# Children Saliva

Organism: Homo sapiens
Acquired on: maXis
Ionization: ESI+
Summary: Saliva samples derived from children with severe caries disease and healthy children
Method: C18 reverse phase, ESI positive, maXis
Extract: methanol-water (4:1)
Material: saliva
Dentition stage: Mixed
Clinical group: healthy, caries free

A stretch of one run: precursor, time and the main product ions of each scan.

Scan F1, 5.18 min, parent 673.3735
ms2 = [(207.0989, 1000), (359.2047, 872), (283.1510, 765), (177.0900, 754), (673.3746, 405), (208.1040, 178), (329.1958, 116), (178.0870, 106), (360.2135, 91), (284.1519, 89)]

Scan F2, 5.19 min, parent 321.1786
ms2 = [(279.0983, 1000), (177.0759, 175), (253.1407, 135), (240.9837, 126), (319.1852, 123), (299.1443, 121), (319.2996, 116), (169.9778, 112), (305.2475, 112), (319.2250, 109)]

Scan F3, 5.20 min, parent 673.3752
ms2 = [(283.1508, 1000), (359.2025, 870), (177.0863, 830), (207.0989, 771), (673.3688, 205), (178.0862, 192), (377.2100, 159), (301.1713, 141), (284.1512, 102), (329.1958, 98)]

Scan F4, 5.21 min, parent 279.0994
ms2 = [(279.1033, 1000), (248.1618, 227), (177.0673, 174), (225.9636, 172), (99.0550, 152), (239.9543, 144), (175.1055, 88)]

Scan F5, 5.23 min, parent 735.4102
ms2 = [(283.1493, 1000), (207.0997, 936), (359.2048, 828), (177.0884, 609), (703.3868, 537), (329.2032, 336), (360.2027, 320), (704.3840, 264), (673.3784, 220), (675.3726, 129)]

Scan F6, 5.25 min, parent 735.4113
ms2 = [(283.1508, 1000), (207.0986, 961), (177.0897, 738), (359.2025, 725), (703.3842, 542), (673.3744, 211), (704.3892, 209), (253.1409, 133), (360.2042, 101), (284.1523, 100)]

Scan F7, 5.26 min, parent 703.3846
ms2 = [(283.1507, 1000), (359.2047, 830), (207.0984, 826), (177.0882, 802), (601.0693, 202), (455.8647, 200), (405.9005, 192), (409.9691, 188), (653.0012, 180), (253.1360, 174)]

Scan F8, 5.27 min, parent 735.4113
ms2 = [(359.2029, 1000), (703.3845, 931), (283.1502, 795), (207.0993, 786), (177.0880, 673), (704.3900, 279), (673.3768, 203), (377.2150, 137), (360.2071, 124), (284.1561, 94)]

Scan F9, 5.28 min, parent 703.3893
ms2 = [(177.0877, 1000), (207.1012, 982), (283.1526, 806), (359.1992, 760), (284.1506, 443), (464.0658, 183), (703.3909, 175), (658.7451, 164), (315.1626, 155), (329.1948, 148)]

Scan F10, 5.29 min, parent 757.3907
ms2 = [(757.3937, 1000), (196.1700, 272), (369.1960, 182), (331.1464, 173), (337.1617, 169), (575.6414, 165), (645.1305, 150), (329.9749, 143), (356.9988, 139), (691.7769, 135)]

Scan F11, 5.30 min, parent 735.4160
ms2 = [(207.0999, 1000), (359.1999, 832), (283.1542, 732), (177.0876, 372), (703.3837, 330), (704.3759, 298), (360.2087, 250), (208.0990, 225), (673.3883, 213), (284.1567, 180)]

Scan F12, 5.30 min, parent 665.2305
ms2 = [(665.2322, 1000), (181.0262, 536), (647.2146, 403), (622.0177, 369), (293.0883, 362), (511.2238, 311), (441.1939, 249), (648.2404, 230), (243.1495, 227), (511.1958, 213)]

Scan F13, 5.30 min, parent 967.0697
ms2 = [(922.0082, 1000), (789.9785, 176), (922.9962, 142), (250.9082, 83), (297.0247, 74), (896.7776, 70), (950.1048, 63), (657.9493, 61), (657.1004, 53), (701.0086, 53)]

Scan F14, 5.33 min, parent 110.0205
ms2 = [(98.5119, 1000), (110.0219, 381), (89.5058, 349), (97.5147, 196), (89.5272, 30)]

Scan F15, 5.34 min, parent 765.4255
ms2 = [(177.0886, 1000), (283.1578, 908), (207.0980, 763), (733.3992, 530), (359.2043, 385), (377.2225, 331), (734.3948, 306), (269.2478, 206), (703.3844, 204), (253.1375, 197)]

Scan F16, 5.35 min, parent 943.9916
ms2 = [(943.9937, 1000), (411.7336, 173), (382.2512, 169), (614.7154, 166), (338.2110, 164), (777.0980, 154), (392.7748, 138), (322.2643, 126), (847.6702, 126), (607.6673, 124)]

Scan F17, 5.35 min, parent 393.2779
ms2 = [(393.2744, 1000), (202.0852, 411), (149.9837, 390), (318.0013, 382), (391.2952, 333), (328.8796, 305), (199.1592, 272), (207.0908, 272), (332.2804, 272), (193.0848, 260)]

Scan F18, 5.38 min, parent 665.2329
ms2 = [(622.0325, 1000), (647.2178, 758), (665.2310, 490), (511.2178, 330), (218.0538, 313), (151.0220, 284), (140.0721, 256), (176.0143, 253), (415.0286, 245), (513.2316, 245)]

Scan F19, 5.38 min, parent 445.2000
ms2 = [(445.1996, 1000), (402.2135, 103), (185.1135, 98), (403.0296, 86), (204.0427, 83), (282.0757, 81), (254.0382, 79), (263.0286, 79), (409.2962, 76), (384.8962, 72)]

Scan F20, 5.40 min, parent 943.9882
ms2 = [(943.9828, 1000), (323.2242, 222), (354.2303, 194), (612.8712, 191), (633.7850, 180), (819.0464, 180), (591.0508, 161), (235.0088, 158), (471.1362, 155), (360.8175, 147)]

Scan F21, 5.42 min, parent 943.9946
ms2 = [(943.9852, 1000), (908.0229, 255), (526.7200, 228), (370.1045, 203), (777.9490, 182), (296.1991, 163), (833.1255, 152), (752.9700, 149), (325.2345, 144), (706.8773, 141)]

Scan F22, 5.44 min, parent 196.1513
ms2 = [(196.1524, 1000), (173.1337, 506), (154.9656, 277), (125.0327, 192), (155.0827, 184), (174.1321, 162), (91.0578, 157), (191.1431, 149), (179.1104, 130), (151.1428, 107)]

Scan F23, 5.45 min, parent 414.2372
ms2 = [(414.2360, 1000), (97.1028, 132), (356.2016, 123), (185.1174, 117), (126.9911, 115), (145.0122, 110), (313.2059, 108), (189.1605, 100), (246.0534, 88), (182.1275, 87)]

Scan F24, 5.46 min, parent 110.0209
ms2 = [(110.0219, 1000), (99.0109, 769), (77.0015, 550), (100.0107, 483), (90.0032, 357), (87.0013, 189)]

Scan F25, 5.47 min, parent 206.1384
ms2 = [(206.1363, 1000), (103.0768, 126), (146.9762, 108), (151.0313, 34)]

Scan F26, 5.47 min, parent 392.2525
ms2 = [(392.2474, 1000), (308.2006, 592), (253.1541, 275), (177.0799, 266), (268.0890, 266), (216.9906, 257), (311.1705, 254), (348.0273, 249), (374.2506, 243), (341.2677, 237)]

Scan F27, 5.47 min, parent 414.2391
ms2 = [(414.2349, 1000), (311.0977, 222), (131.1210, 216), (212.0552, 207), (313.1901, 187), (279.2216, 183), (139.1157, 177), (212.0325, 172), (396.2274, 166), (105.0701, 164)]

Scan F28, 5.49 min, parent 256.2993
ms2 = [(256.2971, 1000), (220.1706, 113), (234.9560, 107), (103.0772, 99), (216.9299, 85), (238.2470, 85), (233.8562, 83), (215.1438, 73), (254.7502, 59)]

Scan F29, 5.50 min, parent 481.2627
ms2 = [(283.1511, 1000), (177.0906, 613), (209.1082, 314), (207.0981, 303), (391.3716, 301), (207.1855, 239), (174.9552, 228), (401.1989, 222), (269.1388, 197), (399.1924, 195)]

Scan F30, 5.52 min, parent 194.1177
ms2 = [(194.1145, 1000), (141.9699, 300), (117.0889, 290), (134.0251, 286), (167.0688, 276)]

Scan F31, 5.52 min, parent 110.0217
ms2 = [(87.0028, 1000), (88.0081, 506), (99.0107, 355)]

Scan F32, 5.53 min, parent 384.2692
ms2 = [(384.2664, 1000), (367.2444, 209), (111.1133, 97), (163.0437, 81), (215.1023, 75), (368.3143, 74), (214.1407, 73), (382.3237, 73), (345.1618, 70), (321.1863, 68)]

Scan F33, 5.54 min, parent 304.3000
ms2 = [(91.0542, 1000), (302.2353, 907), (193.1043, 896), (244.8687, 884), (275.1628, 860), (208.8112, 779), (263.1183, 767), (256.8749, 570), (243.0930, 256)]

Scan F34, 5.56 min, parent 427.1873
ms2 = [(427.1851, 1000), (241.1762, 71), (297.2881, 40), (365.2020, 39), (346.9756, 37), (340.0347, 37), (259.2267, 36), (310.8359, 36), (282.8769, 33), (413.8730, 33)]

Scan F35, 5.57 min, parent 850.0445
ms2 = [(808.0020, 1000), (675.9724, 411), (850.0530, 372), (319.9339, 342), (304.8858, 316), (345.1478, 293), (521.2400, 270), (808.9961, 227), (354.9510, 224), (351.1800, 211)]

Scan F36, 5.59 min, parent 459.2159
ms2 = [(459.2119, 1000), (427.1825, 211), (154.9482, 102), (241.1712, 99), (84.9606, 86), (249.9601, 82), (428.1915, 81), (295.1535, 74), (398.1777, 72), (414.1542, 70)]

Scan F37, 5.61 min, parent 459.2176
ms2 = [(459.2123, 1000), (427.1828, 228), (439.3676, 166), (180.1723, 142), (277.2082, 117), (439.0081, 115), (148.9808, 106), (136.1219, 102), (187.0201, 102), (457.0738, 98)]

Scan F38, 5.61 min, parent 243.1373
ms2 = [(243.1340, 1000), (137.1325, 206)]

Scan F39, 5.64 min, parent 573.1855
ms2 = [(289.1419, 1000), (311.1167, 157), (330.1752, 149), (571.1916, 117), (279.1854, 115), (331.1793, 115), (440.1976, 95), (456.1052, 83), (496.1448, 78), (555.3008, 77)]

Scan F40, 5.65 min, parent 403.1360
ms2 = [(211.9293, 1000), (277.1415, 635), (259.1392, 525), (398.1277, 423), (357.0986, 327), (131.9771, 311), (380.1140, 278), (115.9718, 272), (139.9994, 258), (130.9703, 247)]

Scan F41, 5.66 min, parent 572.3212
ms2 = [(289.1447, 1000), (120.9580, 204), (290.1479, 109), (231.0260, 102), (332.1752, 94), (306.1668, 77), (401.2032, 76), (509.1103, 69), (291.1367, 68), (569.0550, 53)]

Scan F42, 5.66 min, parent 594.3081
ms2 = [(311.1289, 1000), (312.1299, 167), (578.2938, 151), (220.8625, 140), (192.1380, 137), (306.1644, 129), (329.1539, 121), (255.0006, 113), (327.1171, 109), (352.1518, 106)]

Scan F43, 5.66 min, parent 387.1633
ms2 = [(341.1310, 1000), (154.9341, 312), (364.1483, 264), (305.1072, 250), (323.1184, 183), (342.1293, 161), (263.2398, 123), (167.0768, 119), (360.1442, 112), (349.1203, 111)]

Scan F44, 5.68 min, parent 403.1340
ms2 = [(300.1552, 1000), (211.9318, 915), (123.1168, 806), (259.1390, 725), (362.1135, 678), (403.1321, 663), (380.1153, 616), (357.1024, 504), (332.2543, 473), (177.0931, 384)]

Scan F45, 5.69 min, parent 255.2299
ms2 = [(237.2147, 1000), (195.1372, 935), (167.1517, 446), (153.1654, 377), (213.9326, 338), (219.2119, 331), (213.1815, 323), (121.1064, 319), (85.0641, 308), (122.1019, 308)]

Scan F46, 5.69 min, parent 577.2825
ms2 = [(311.1283, 1000), (239.0056, 166), (299.0509, 163), (312.1261, 154), (142.9366, 106), (490.6924, 100), (538.2358, 99), (311.2072, 88), (178.0865, 87), (340.2808, 87)]

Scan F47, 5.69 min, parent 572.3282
ms2 = [(289.1448, 1000), (290.1529, 302), (330.1622, 189), (331.1646, 154), (304.1796, 107), (347.1807, 105), (532.0278, 105), (237.2013, 85), (533.0245, 82), (490.3096, 79)]

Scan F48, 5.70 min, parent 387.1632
ms2 = [(341.1260, 1000), (323.1176, 426), (364.1420, 378), (385.2868, 346), (305.1064, 286), (136.9207, 263), (359.1394, 161), (342.1284, 153), (346.1281, 139), (123.1165, 124)]

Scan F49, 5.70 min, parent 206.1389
ms2 = [(206.1354, 1000), (189.1292, 242), (114.0535, 229), (145.0875, 208), (188.1329, 197), (76.0749, 139), (199.9769, 118)]

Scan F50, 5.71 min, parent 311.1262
ms2 = [(311.1240, 1000), (293.2169, 134), (142.9398, 114), (248.1955, 103), (220.1303, 102), (270.2597, 91), (193.1096, 78), (224.9097, 72), (177.1302, 62), (226.1013, 62)]

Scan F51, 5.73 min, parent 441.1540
ms2 = [(318.0880, 1000), (441.1588, 773), (337.1118, 223), (315.1252, 171), (399.2749, 148), (319.0960, 140), (267.9255, 138), (241.1253, 130), (323.2556, 130), (356.0041, 129)]

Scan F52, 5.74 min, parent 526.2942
ms2 = [(191.0846, 1000), (255.1395, 137), (511.3783, 92), (192.0995, 81), (265.1068, 80), (277.9011, 76), (139.0730, 73), (524.2885, 72), (190.0793, 71), (281.2429, 70)]

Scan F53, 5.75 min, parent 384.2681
ms2 = [(384.2670, 1000), (295.8502, 93), (126.0564, 86), (159.1194, 84), (124.1292, 78), (369.2545, 77), (361.2399, 60), (346.7711, 58), (331.9301, 54), (368.2485, 54)]

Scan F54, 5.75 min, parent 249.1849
ms2 = [(249.1827, 1000), (161.0929, 799), (160.1269, 424), (118.0781, 368), (176.1178, 247), (117.0699, 162), (189.0250, 152), (184.9650, 126), (162.0959, 125), (177.0242, 67)]

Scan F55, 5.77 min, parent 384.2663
ms2 = [(384.2657, 1000), (367.2470, 251), (279.1897, 210), (206.1025, 179), (316.7830, 169), (170.0740, 165), (109.1011, 159), (310.1667, 157), (262.1700, 151), (301.0311, 148)]

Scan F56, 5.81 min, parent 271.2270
ms2 = [(271.2299, 1000), (137.1320, 252), (165.1240, 240), (207.2113, 215), (248.0054, 211), (115.0772, 203), (95.0839, 201), (191.0990, 157)]

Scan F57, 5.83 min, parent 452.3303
ms2 = [(452.3285, 1000), (140.1422, 150), (239.1163, 69), (417.1805, 55), (141.1445, 54), (310.8615, 54), (158.9912, 50), (240.9256, 50), (351.1713, 50), (255.1644, 47)]

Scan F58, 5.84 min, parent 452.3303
ms2 = [(452.3275, 1000), (140.1453, 247), (117.0716, 184), (313.1881, 161), (293.9068, 147), (184.0414, 139), (323.2170, 130), (369.1292, 127), (307.9179, 120), (335.1618, 118)]

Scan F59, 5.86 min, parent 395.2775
ms2 = [(395.2800, 1000), (344.8940, 186), (393.2954, 149), (209.0827, 143), (393.3431, 143), (293.0497, 142), (353.1248, 136), (297.8558, 134), (101.0786, 129), (343.2919, 125)]

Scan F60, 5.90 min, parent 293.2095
ms2 = [(293.2059, 1000), (221.1220, 209), (179.0874, 132), (273.1103, 113), (226.1022, 107)]

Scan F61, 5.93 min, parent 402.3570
ms2 = [(322.7652, 1000), (239.1182, 981), (193.0402, 931), (204.9864, 900), (378.7586, 870), (210.0806, 800), (291.8112, 770), (344.2097, 640), (400.2531, 640), (244.8263, 590)]

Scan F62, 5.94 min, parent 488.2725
ms2 = [(177.0886, 1000), (207.1005, 947), (283.1537, 587), (253.1405, 442), (284.1541, 304), (269.1385, 248), (315.1808, 224), (239.1234, 183), (359.2061, 180), (360.2096, 170)]

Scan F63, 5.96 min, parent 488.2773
ms2 = [(283.1522, 1000), (207.1004, 721), (177.0876, 406), (359.2159, 305), (285.1686, 277), (253.1416, 275), (269.1276, 227), (284.1482, 215), (418.9904, 183), (486.1069, 183)]

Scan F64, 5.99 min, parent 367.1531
ms2 = [(367.1512, 1000), (365.1346, 258), (163.1507, 116), (221.0784, 115), (154.9992, 110), (345.2294, 110), (345.2667, 104), (195.9971, 95), (178.1010, 92), (267.2325, 89)]

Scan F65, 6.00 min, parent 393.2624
ms2 = [(283.1543, 1000), (307.1625, 608), (120.9965, 455), (252.2380, 419), (102.9877, 378), (357.2394, 374), (123.1226, 369), (289.1898, 369), (161.0019, 329), (317.2772, 311)]

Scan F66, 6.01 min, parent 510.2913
ms2 = [(177.0885, 1000), (207.0988, 897), (283.1518, 644), (359.2022, 446), (253.1416, 165), (284.1515, 137), (208.0999, 137), (178.0909, 110), (360.2180, 102), (377.2090, 96)]

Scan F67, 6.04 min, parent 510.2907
ms2 = [(177.0870, 1000), (283.1511, 911), (207.0965, 598), (359.2069, 591), (313.1631, 209), (254.1498, 194), (253.1393, 190), (178.0895, 185), (284.1557, 170), (336.1815, 122)]

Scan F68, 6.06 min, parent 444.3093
ms2 = [(399.2501, 1000), (299.1620, 492), (400.2543, 365), (199.0734, 220), (350.6631, 164), (188.9941, 136), (325.1045, 136), (441.2533, 120), (154.9881, 105), (143.0090, 102)]

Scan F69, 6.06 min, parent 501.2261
ms2 = [(501.2265, 1000), (333.0400, 459), (357.1393, 169), (283.1546, 163), (454.2354, 145), (167.1151, 131), (443.1910, 112), (207.1346, 109), (173.0263, 108), (440.0486, 108)]

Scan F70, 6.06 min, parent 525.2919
ms2 = [(177.0874, 1000), (283.1483, 949), (207.0979, 777), (253.1349, 598), (359.2047, 351), (456.2427, 171), (299.1807, 151), (357.1426, 149), (491.9119, 148), (318.2128, 136)]

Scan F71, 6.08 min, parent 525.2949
ms2 = [(283.1483, 1000), (253.1412, 472), (284.1626, 433), (329.1927, 394), (177.0900, 381), (377.2194, 352), (207.1004, 325), (360.1997, 241), (359.1976, 239), (229.2400, 228)]

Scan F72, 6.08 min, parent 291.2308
ms2 = [(291.2281, 1000), (259.1898, 78), (224.1335, 68)]

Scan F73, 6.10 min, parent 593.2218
ms2 = [(593.2211, 1000), (287.0280, 419), (288.0364, 220), (229.0428, 162), (187.0280, 118), (427.8510, 105), (203.0589, 100), (430.1263, 100), (519.4095, 95), (290.0443, 89)]

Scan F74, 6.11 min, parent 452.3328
ms2 = [(452.3287, 1000), (140.1357, 337), (357.1489, 283), (446.1486, 283), (132.0309, 278), (371.0906, 252), (417.1318, 246), (393.2471, 232), (432.9983, 221), (450.2668, 221)]

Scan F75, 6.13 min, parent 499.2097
ms2 = [(499.2154, 1000), (331.0201, 511), (187.0256, 196), (332.0256, 95), (286.0501, 89), (228.1245, 82), (218.0906, 65), (333.0328, 58), (318.2133, 51), (165.0557, 49)]

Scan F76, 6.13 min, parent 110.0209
ms2 = [(87.0031, 1000), (102.0156, 907)]

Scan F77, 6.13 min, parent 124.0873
ms2 = [(124.0887, 1000), (97.9501, 78)]

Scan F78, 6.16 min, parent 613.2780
ms2 = [(335.1282, 1000), (301.1364, 363), (336.1342, 344), (400.9993, 202), (481.9548, 188), (505.0446, 163), (339.2151, 161), (379.1899, 153), (121.0400, 142), (286.0651, 142)]

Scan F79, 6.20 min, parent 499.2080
ms2 = [(499.2071, 1000), (331.0186, 179), (126.9944, 106), (187.0185, 95), (97.0609, 60), (101.0707, 56), (301.1429, 55), (197.1238, 51), (461.1951, 51), (145.0064, 49)]

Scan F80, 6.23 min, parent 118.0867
ms2 = [(118.0863, 1000), (118.5209, 122), (118.5754, 44)]

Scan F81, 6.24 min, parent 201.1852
ms2 = [(201.1827, 1000), (89.0567, 121), (103.0754, 114), (161.1001, 68), (183.1714, 67), (95.0856, 66), (158.9594, 61), (176.9685, 61), (93.0704, 58), (141.9337, 53)]

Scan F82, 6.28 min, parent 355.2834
ms2 = [(355.2800, 1000), (331.2971, 578), (77.0547, 248), (310.2566, 225), (145.1129, 193), (135.0870, 188), (197.1594, 184), (269.1177, 178), (151.1449, 172), (141.1657, 166)]

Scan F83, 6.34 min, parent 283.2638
ms2 = [(265.2560, 1000), (95.0883, 904), (283.2603, 714), (121.0983, 404), (99.0453, 346), (247.2463, 314), (189.1678, 300), (241.1514, 296), (136.1181, 286), (141.9931, 264)]

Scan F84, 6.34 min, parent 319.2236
ms2 = [(319.2204, 1000), (278.2712, 117), (284.2243, 104), (195.1762, 101), (257.3164, 94), (258.2224, 79), (228.0809, 20)]

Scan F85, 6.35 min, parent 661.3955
ms2 = [(661.3948, 1000), (319.2234, 172), (658.9318, 171), (408.1929, 156), (230.0395, 145), (353.2397, 133), (394.1403, 131), (372.9792, 128), (179.1071, 126), (633.0913, 123)]

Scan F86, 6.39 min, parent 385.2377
ms2 = [(145.0305, 1000), (243.1205, 750), (123.1124, 602), (143.0132, 570), (289.2982, 513), (131.0700, 481), (283.2579, 423), (303.1197, 385), (344.1238, 353), (360.1918, 346)]

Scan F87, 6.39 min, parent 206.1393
ms2 = [(163.4618, 1000), (142.1229, 919), (166.0989, 151)]

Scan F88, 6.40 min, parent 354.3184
ms2 = [(354.3179, 1000), (331.3030, 579), (352.3297, 417), (253.2886, 373), (333.3037, 355), (329.2911, 351), (227.1299, 320), (271.2254, 316), (337.3231, 316), (313.2914, 298)]

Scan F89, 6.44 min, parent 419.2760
ms2 = [(419.2744, 1000), (341.2665, 407), (342.2680, 75), (184.0723, 64), (249.9575, 64), (305.2421, 60), (273.1875, 59), (161.1210, 58), (215.0512, 49), (297.1958, 49)]

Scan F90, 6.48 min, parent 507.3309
ms2 = [(507.3273, 1000), (321.2416, 140), (460.1622, 111), (465.1661, 102), (505.3033, 82), (455.1677, 81), (442.1564, 75), (366.2014, 74), (442.1679, 67), (369.2034, 59)]

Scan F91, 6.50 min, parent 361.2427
ms2 = [(273.1460, 1000), (104.9988, 289), (195.1199, 243), (291.2016, 226), (361.2414, 224), (123.0549, 213), (211.1486, 182), (246.2342, 162), (211.2045, 150), (177.0645, 146)]

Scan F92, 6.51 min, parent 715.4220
ms2 = [(369.2121, 1000), (313.1866, 329), (370.1966, 275), (91.0535, 209), (341.2702, 201), (416.0422, 199), (312.1783, 194), (416.8582, 182), (384.2232, 179), (357.3376, 165)]

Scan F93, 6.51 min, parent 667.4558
ms2 = [(369.2102, 1000), (321.2448, 770), (371.2043, 418), (366.2158, 368), (425.0815, 285), (537.1756, 271), (234.0111, 219), (321.2175, 211), (228.1203, 208), (325.2350, 208)]

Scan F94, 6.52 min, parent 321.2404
ms2 = [(321.2389, 1000), (303.2577, 92), (167.0697, 65), (319.1302, 61), (319.2239, 52), (238.9529, 50), (285.2421, 46), (281.2033, 39), (249.1809, 38), (223.0572, 32)]

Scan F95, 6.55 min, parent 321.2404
ms2 = [(321.2368, 1000), (151.1435, 92), (195.1767, 89), (260.0522, 87), (261.1413, 74), (95.0841, 69), (221.0844, 54), (278.1483, 54), (305.2052, 49), (215.0701, 11)]

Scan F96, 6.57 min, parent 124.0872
ms2 = [(124.0843, 1000), (124.0124, 223), (124.0346, 127), (124.1114, 51)]

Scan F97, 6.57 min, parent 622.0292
ms2 = [(321.2415, 1000), (622.0273, 984), (322.2461, 148), (215.1402, 74), (477.9938, 74), (274.9345, 66), (133.0987, 63), (179.0106, 61), (184.0735, 60), (323.2494, 60)]

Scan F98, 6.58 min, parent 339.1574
ms2 = [(339.1537, 1000), (325.8983, 401), (142.9392, 370), (183.0588, 327), (127.1488, 260), (337.2381, 232), (318.2293, 222), (337.0590, 218), (280.2471, 208), (293.2894, 190)]

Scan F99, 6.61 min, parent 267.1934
ms2 = [(267.1928, 1000), (249.2555, 119), (97.0055, 108), (97.1028, 108), (231.2178, 89), (111.1156, 88), (85.0979, 86), (98.0069, 63), (184.8887, 62), (109.1019, 55)]

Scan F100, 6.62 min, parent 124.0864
ms2 = [(124.0870, 1000), (119.9605, 98)]
